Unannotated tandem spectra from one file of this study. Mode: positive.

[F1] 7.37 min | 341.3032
mass	46.070	57.071	69.067	95.085	152.057	167.079	228.087	229.031	229.048	341.301
I	3243	6486	3243	6486	6486	6486	3243	10000	6486	10000

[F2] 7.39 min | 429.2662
mass	42.037	59.060	86.094	98.987	146.025	160.042	204.936	245.185	298.170	340.998
I	1721	10000	1968	1721	1721	1721	1721	4016	1968	1968

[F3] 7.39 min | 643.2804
mass	286.975	286.991	463.206	463.218	625.872	643.274
I	515	1588	6309	6567	429	10000

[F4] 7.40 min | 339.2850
mass	43.017	59.064	69.068	81.070	97.103	100.046	163.146	175.050	248.288	256.960
I	4285	10000	4285	10000	4897	4285	4897	4897	4285	4897

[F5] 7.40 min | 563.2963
mass	86.094	109.023	135.113	148.047	155.009	339.278	533.319
I	2876	3289	3289	2876	10000	6714	2876

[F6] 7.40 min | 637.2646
mass	59.061	244.016	276.986	285.231	359.244	360.247	387.721	457.209	621.288	637.270
I	1428	595	595	1428	714	1428	595	6133	714	10000

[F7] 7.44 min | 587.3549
mass	59.058	75.046	85.098	98.985	127.036	163.060	261.034	310.242	327.271	327.293
I	721	2162	721	1442	1442	1442	10000	2162	2974	9189

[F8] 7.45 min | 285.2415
mass	57.069	59.058	71.086	81.046	121.066	127.096	268.024
I	478	10000	976	418	478	418	418

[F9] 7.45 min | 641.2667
mass	149.097	283.013	286.989	296.160	442.164	461.204	485.000	623.229
I	453	453	2217	453	453	10000	453	453

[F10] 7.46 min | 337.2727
mass	43.017	59.059	67.055	79.065	93.067	95.087	149.136	154.086	220.133
I	277	10000	854	277	277	1409	277	1132	231

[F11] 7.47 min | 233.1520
mass	69.076	74.059	121.073	146.023	163.037	173.040	216.104
I	2142	10000	2142	2142	5000	2449	2142

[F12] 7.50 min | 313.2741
mass	55.055	59.060	91.048	91.053	121.100	137.102	285.129
I	2142	2449	2449	10000	2142	2142	2142

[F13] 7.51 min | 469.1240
mass	45.033	114.067	144.045	161.104	331.039	339.032	347.102	424.083
I	1135	1135	1135	1298	1135	1135	10000	1135

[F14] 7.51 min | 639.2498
mass	277.169	286.988	448.001	459.186	459.201	562.953
I	2878	6715	2878	10000	10000	2878

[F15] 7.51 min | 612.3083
mass	155.012	243.214	261.223	317.059	317.244	335.056	335.256	355.055	357.080	577.276
I	540	342	1514	425	425	342	10000	425	792	342

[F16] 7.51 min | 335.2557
mass	59.059	67.056	81.064	88.039	98.982	261.220
I	4897	10000	4897	4285	4285	4285

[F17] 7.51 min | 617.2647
mass	265.004	283.025	286.991	335.251	437.185	437.208	599.246	617.266
I	261	533	793	261	793	1880	261	10000

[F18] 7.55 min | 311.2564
mass	55.053	69.070	83.085	127.025	128.039	137.043	152.076	229.050	293.119
I	1968	1968	1968	1968	5981	10000	1968	4016	1968

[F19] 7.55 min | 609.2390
mass	301.241	311.251	414.027	429.171	476.266	591.251	609.235
I	756	2627	756	4390	756	756	10000

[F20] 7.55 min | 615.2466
mass	239.080	268.006	286.984	335.269	358.058	379.214	415.256	433.809	435.178	615.246
I	1088	2539	5078	1088	1243	1088	1243	1088	8135	10000

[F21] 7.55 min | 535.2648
mass	127.097	155.007	256.960	281.063	517.124
I	8749	10000	8749	10000	8749

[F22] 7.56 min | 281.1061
mass	60.080	98.007	125.015	127.030	136.059	150.026	151.026	151.030	178.045	237.113
I	3303	1189	737	2747	1422	3184	2122	5273	10000	918

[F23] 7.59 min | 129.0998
mass	42.037	44.050	56.050	68.046	69.056	70.038	81.042	82.053	83.060	87.064
I	1743	4341	1743	1743	1743	1743	1743	10000	8008	3486

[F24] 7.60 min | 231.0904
mass	59.060	77.034	98.970	129.094	135.077	143.082	175.113	203.024
I	2449	2449	2142	2142	10000	2142	2142	2449

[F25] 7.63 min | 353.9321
mass	43.017	59.059	72.079	103.077	127.098	136.061	268.896	285.895	312.897
I	1721	5981	1721	1721	4016	1968	1721	10000	1968

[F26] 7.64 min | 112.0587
mass	43.028	53.013	67.024	67.029	68.025	70.040	82.046	95.026	95.061	112.060
I	10000	1390	457	1390	2932	2610	1390	2800	933	933

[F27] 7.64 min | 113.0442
mass	43.016	67.053	70.033	71.058
I	10000	10000	4897	4897

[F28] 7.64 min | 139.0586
mass	56.966	67.026	69.047	70.065	80.011	83.061	97.041	110.084	111.092	123.089
I	10000	1116	1663	1663	1116	1116	1116	1116	1116	1116

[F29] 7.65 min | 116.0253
mass	45.044	74.002	83.056	89.017	96.098
I	2876	6714	2876	10000	2876

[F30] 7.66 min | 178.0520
mass	59.049	64.925	79.049	108.049	120.056	150.122
I	10000	8749	8749	8749	10000	8749

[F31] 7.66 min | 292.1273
mass	46.066	84.046	102.059	125.070	137.071	159.028	165.062	177.064	181.062	183.076
I	3579	1177	1030	1030	10000	1177	1177	1030	1177	4805

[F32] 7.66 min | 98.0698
mass	40.016	42.033	43.028	54.034	56.036	56.965	81.036	81.044
I	5894	10000	2367	8696	1160	5894	1160	4734

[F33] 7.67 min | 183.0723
mass	58.071	69.056	82.050	98.981	100.968	107.049	124.041	137.041
I	1188	2426	2426	10000	2426	1188	2426	1188

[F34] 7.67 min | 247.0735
mass	41.038	46.065	56.050	81.040	82.026	112.052	136.064	137.071	156.058	183.076
I	787	385	2472	385	787	1172	8027	10000	787	1172

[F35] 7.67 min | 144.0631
mass	56.047	68.052	70.064	91.054	98.061
I	166	340	10000	166	845

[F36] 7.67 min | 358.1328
mass	46.063	69.027	85.025	85.028	97.027	103.032	115.034	115.037	152.059	341.097
I	396	396	396	1202	396	396	396	1202	807	10000

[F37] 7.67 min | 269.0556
mass	71.013	90.066	101.058	130.087	137.044
I	265	265	265	265	10000

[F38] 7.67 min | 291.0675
mass	118.087	119.051	155.066	159.024	205.932	245.024
I	1216	521	521	10000	595	595

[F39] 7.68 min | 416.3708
mass	46.064	46.067	85.102	101.056	111.039	129.051	381.318
I	3289	10000	6714	3289	3289	6714	2876

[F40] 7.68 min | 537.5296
mass	147.057	147.062	266.043	281.049	282.054	282.280	299.302	326.960	416.020	417.042
I	1212	3687	1212	4949	10000	3687	1212	1212	2474	2474

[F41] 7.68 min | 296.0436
mass	46.063	57.069	83.060	95.061	149.022	192.039	209.063	223.980	251.074	279.216
I	10000	1151	773	773	6987	773	378	773	773	773

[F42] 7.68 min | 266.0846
mass	44.053	59.052	79.921	95.075	119.039	122.070	136.063	137.046	183.131	207.056
I	1721	1968	1721	1721	1721	1968	8032	10000	1721	1968

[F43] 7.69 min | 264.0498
mass	56.050	67.978	85.073	98.977	132.104	136.057	137.072	155.087	182.014	207.029
I	2876	3289	3289	2876	2876	3289	10000	3289	6714	3289

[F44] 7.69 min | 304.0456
mass	55.052	69.070	89.058	91.055	111.117	113.059
I	309	6113	309	630	10000	1570

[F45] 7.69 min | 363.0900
mass	113.040	197.839	201.033	260.894	305.164	351.780
I	4285	4285	10000	4285	4896	4285

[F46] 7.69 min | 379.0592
mass	84.078	111.051	129.098	150.968	159.026	172.030	178.000	203.080	334.071	361.088
I	1968	1968	1968	1639	6064	1968	1639	1639	10000	3936

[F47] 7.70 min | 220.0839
mass	43.018	89.069	95.060	112.008	136.062	151.026	151.033	174.062	203.026	205.165
I	4285	4897	4897	4285	4285	4897	4897	4897	10000	10000

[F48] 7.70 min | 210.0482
mass	43.019	46.066	70.064	95.064	104.046	124.096	140.069	149.066	164.118	192.112
I	1721	4016	1968	1721	1721	1968	8032	1968	4016	10000

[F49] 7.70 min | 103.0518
mass	44.049	51.018	62.989	65.966	67.963	72.085	77.036	91.056
I	10000	1782	763	4436	3565	763	1782	763

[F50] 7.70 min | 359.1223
mass	72.080	101.060	226.106	230.040	314.153	342.105
I	2875	2875	2875	3286	2875	10000

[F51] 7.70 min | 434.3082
mass	127.101	149.026	191.097	249.057	282.218	300.258	356.272	374.283	393.303	416.288
I	2449	2449	2142	2142	2449	7451	2142	10000	2142	7451

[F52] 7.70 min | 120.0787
mass	51.020	58.063	77.039	91.047	91.055	93.071	103.054
I	174	529	10000	174	1095	174	5293

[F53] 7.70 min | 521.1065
mass	127.115	166.079	188.072	211.057	261.218	283.043	333.084	336.248	519.467	521.108
I	330	378	330	378	330	378	378	378	770	10000

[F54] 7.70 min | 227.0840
mass	43.017	55.055	66.042	82.989	83.085	100.113	110.058	123.852	181.079	209.156
I	335	2876	335	383	1949	10000	383	335	782	383

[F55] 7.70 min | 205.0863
mass	43.018	68.048	87.043	118.067	132.082	142.063	143.072	144.080	146.060	159.094
I	2598	1575	10000	7529	975	783	1942	1047	4036	975

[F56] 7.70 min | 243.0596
mass	72.047	84.085	97.076	98.971	112.057	187.116
I	10000	3289	2876	3289	3289	3289

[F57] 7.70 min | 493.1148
mass	333.091	389.986	448.017	450.214	475.247	491.567	493.117
I	630	630	630	721	630	721	10000

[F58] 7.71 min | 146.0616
mass	57.987	58.995	71.066	72.080	84.081	86.991	91.053	100.015	100.022
I	324	10000	324	1741	483	483	483	483	2673

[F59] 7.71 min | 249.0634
mass	57.034	84.081	107.047	135.050	150.061	161.062	175.057	190.026	207.053
I	8750	8750	10000	8750	10000	10000	10000	10000	8750

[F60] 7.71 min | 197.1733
mass	42.033	55.037	70.060	71.069	82.048	84.080	86.096	98.094	112.063
I	594	291	291	594	1188	10000	885	594	291

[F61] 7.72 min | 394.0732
mass	45.034	59.063	89.058	89.065	131.102	149.016	171.027	327.109
I	10000	10000	4897	4897	4285	4285	4285	4285

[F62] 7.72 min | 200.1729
mass	45.033	68.023	70.039	82.997	98.973	110.094	112.063
I	146	146	341	341	10000	167	1071

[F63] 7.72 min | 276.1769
mass	46.066	60.056	83.085	88.076	98.075	106.080	106.086	215.132	234.193	258.178
I	2634	1129	1129	2634	2634	1290	10000	3926	1290	2634

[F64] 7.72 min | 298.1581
mass	111.071	122.079	128.946	136.061	161.131	250.004	267.107	282.044
I	3286	3286	2875	10000	3286	2875	2875	3286

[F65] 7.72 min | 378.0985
mass	90.090	128.077	171.018	171.026	241.113	315.049	333.080	361.219
I	143	163	163	497	143	143	10000	143

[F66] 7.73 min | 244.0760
mass	74.060	79.057	97.060	100.078	110.071	112.052	118.086	124.021	191.122	211.075
I	294	257	294	257	294	294	10000	257	257	257

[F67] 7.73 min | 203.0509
mass	102.953	109.054	117.059	120.938	132.048
I	10000	10000	8750	10000	8750

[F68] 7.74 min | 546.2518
mass	106.050	123.115	145.046	191.174	202.104	271.076	333.075	346.152	428.233	546.257
I	225	783	258	225	8081	225	225	2683	258	10000

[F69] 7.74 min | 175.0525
mass	44.980	57.030	58.997	61.009	70.064	77.036	86.992	88.021	100.019	130.060
I	2512	1230	2512	3743	3743	1230	3743	10000	3743	2512

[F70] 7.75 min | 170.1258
mass	59.059	65.040	67.055	68.050	70.064	92.049	93.057	110.071	111.089	155.071
I	497	497	497	10000	3030	740	7822	497	1702	497

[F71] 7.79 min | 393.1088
mass	57.069	57.071	59.059	85.076	149.016	150.014	333.062	365.132
I	171	171	520	10000	171	171	150	171

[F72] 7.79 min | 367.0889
mass	42.033	59.060
I	471	10000

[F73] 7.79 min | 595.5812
mass	42.034	59.061	306.074	335.246	577.317
I	488	10000	406	488	406

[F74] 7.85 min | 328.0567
mass	59.054	69.033	85.025	95.045	98.982	107.081	127.040	145.053	152.056	196.019
I	581	1187	1187	581	6758	581	1187	1187	1187	10000

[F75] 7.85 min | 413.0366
mass	59.058	60.059	70.064	85.077	112.089	130.098	196.018	328.042	328.060
I	458	112	1345	458	3140	10000	346	112	570

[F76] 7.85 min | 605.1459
mass	311.299	322.052	567.183
I	309	10000	309

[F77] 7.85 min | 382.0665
mass	45.032	59.060	70.067	74.096	133.138	162.057	190.001	234.964	250.028	253.927
I	1193	6934	1364	4148	1193	1193	2783	1193	10000	1193

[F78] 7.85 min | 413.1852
mass	59.059	70.066	97.065	112.089	114.957	130.097	212.914	319.194	328.063	395.145
I	346	1411	148	4136	148	10000	148	148	1228	148

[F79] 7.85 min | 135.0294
mass	65.013	80.032
I	10000	8750

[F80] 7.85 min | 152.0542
mass	43.028	55.029	82.038	91.055	107.034	109.052	110.035	135.029	152.056
I	281	470	281	189	378	281	3081	10000	470

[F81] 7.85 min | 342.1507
mass	42.035	59.060	135.027	152.059
I	451	10000	306	8965

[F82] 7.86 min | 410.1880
mass	67.056	109.977	119.091	127.100	174.038
I	271	310	271	10000	632

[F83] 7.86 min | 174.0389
mass	53.036	70.062	82.062	85.029	106.054	130.063
I	4285	4897	4897	10000	4897	4285

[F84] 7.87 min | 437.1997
mass	59.061	112.082	129.106	221.142	279.041	352.043
I	10000	1678	3428	1469	1469	1469

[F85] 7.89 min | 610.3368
mass	147.067	174.038	174.075	221.085	272.042	281.046	339.283	355.071	415.035	577.111
I	452	221	1125	1125	452	904	10000	9834	904	452

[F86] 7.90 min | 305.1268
mass	42.031	59.059	111.116	149.022
I	109	10000	332	223

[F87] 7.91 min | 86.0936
mass	41.040	43.037	69.033	86.096
I	10000	5981	1968	8032

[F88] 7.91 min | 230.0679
mass	56.965	91.051	98.974	117.050	124.043	149.097	212.077
I	5000	2142	10000	2142	2449	2142	2142

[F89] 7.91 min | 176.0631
mass	58.065	59.058	59.074	118.084
I	1396	129	832	10000

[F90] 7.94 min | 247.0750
mass	41.037	59.058	70.065	112.086	113.039	118.086	127.095	130.106	136.056	137.069
I	1279	1279	1906	4543	548	10000	1279	627	1906	5508

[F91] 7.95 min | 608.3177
mass	109.101	174.071	196.172	272.035	272.054	320.023	337.252	337.273	346.759	480.011
I	139	647	139	158	647	139	475	10000	158	139

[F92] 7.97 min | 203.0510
mass	44.048	59.061	86.097	95.092	102.954	114.093
I	1617	10000	3235	693	792	693

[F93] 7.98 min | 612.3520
mass	156.060	174.075	175.079	192.085	221.081	281.044	341.301	355.058	357.077	594.322
I	238	10000	238	709	238	238	1791	806	1121	354

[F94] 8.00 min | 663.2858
mass	97.064	334.718	337.271	400.744	510.894	551.320	578.109
I	453	453	10000	518	453	453	453

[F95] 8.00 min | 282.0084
mass	86.095	98.975	110.977	134.095	149.016	152.055	266.023
I	2142	10000	5000	2142	2449	2142	2142

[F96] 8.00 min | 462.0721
mass	73.037	73.046	147.065	171.001	207.019	279.039	324.991	340.990	341.016	429.092
I	292	1948	2388	597	292	292	597	877	10000	1194

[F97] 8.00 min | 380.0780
mass	112.082	126.042	149.019	314.024
I	10000	8750	10000	8750

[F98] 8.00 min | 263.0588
mass	68.979	104.985	127.095	137.059	149.129	155.009
I	4285	4897	10000	4285	4285	4897

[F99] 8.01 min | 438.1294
mass	70.065	89.060	112.085	130.097
I	4993	173	6284	10000

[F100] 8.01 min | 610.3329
mass	114.057	147.064	174.075	192.085	221.085	266.990	281.051	339.291	355.074	610.330
I	282	210	10000	804	582	210	812	1711	3333	775

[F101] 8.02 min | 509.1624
mass	59.059	70.063	112.085	130.096	435.131
I	764	764	8853	10000	319

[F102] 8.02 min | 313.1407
mass	60.081	67.041	125.016	152.028	168.021	196.015	211.100	222.054	237.080	255.088
I	4504	475	4282	5513	552	313	6816	421	243	10000

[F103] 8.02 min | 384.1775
mass	59.049	60.082	70.068	112.089	128.954	130.100	152.024	211.098	255.095	256.100
I	153	623	464	1169	311	2581	775	2549	10000	311

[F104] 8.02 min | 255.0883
mass	58.066	59.072	60.079	67.041	113.016	125.016	152.028	168.021	211.098	222.058
I	409	245	2761	3635	409	10000	2986	999	540	328

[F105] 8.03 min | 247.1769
mass	61.013	70.065	112.083	112.085	118.084	130.095	137.066	183.068
I	138	3499	479	2424	10000	1094	479	157

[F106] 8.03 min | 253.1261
mass	59.051	85.026	97.102	105.070	133.978	171.148	225.100
I	4897	4285	4285	10000	4285	4285	4897

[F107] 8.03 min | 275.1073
mass	219.607	221.645	222.288	223.744	230.085
I	10000	4897	10000	10000	4285

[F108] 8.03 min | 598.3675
mass	130.097	174.077	192.083
I	159	10000	405

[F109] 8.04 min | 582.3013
mass	130.092	130.100	151.149	174.075	272.042	311.249	358.029	434.994	500.895
I	782	1166	335	1565	383	10000	335	335	335

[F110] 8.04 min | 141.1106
mass	42.035	58.062	69.043	81.048	83.059	85.075	98.069	112.086	141.113
I	10000	988	988	988	988	3003	988	988	2017

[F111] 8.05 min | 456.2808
mass	59.062	86.097	112.085	120.979	130.092	171.102	171.110	396.076
I	2876	10000	3289	2876	6714	3289	3289	2876

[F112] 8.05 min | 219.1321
mass	60.041	60.044	77.037	86.098	87.102	98.975	117.956	131.084	158.106
I	553	3386	484	10000	553	1129	484	553	484

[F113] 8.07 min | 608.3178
mass	114.054	174.075	192.089	337.274	590.305
I	235	10000	315	2006	315

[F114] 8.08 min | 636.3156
mass	184.058	202.072	337.244	337.275
I	1035	716	159	10000

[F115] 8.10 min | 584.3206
mass	114.054	156.065	174.073	192.074	192.085	313.277	371.221	566.291
I	291	391	10000	195	486	3228	195	195

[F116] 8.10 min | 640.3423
mass	104.103	184.058	202.068	313.274	341.301	562.785
I	392	10000	6992	784	4771	327

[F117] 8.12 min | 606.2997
mass	114.052	156.070	174.073	192.089	335.262	346.084	415.236	433.235	588.292	606.293
I	350	262	10000	743	3237	262	262	452	350	2085

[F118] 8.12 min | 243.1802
mass	45.032	58.062	60.080	104.105
I	221	221	3630	10000
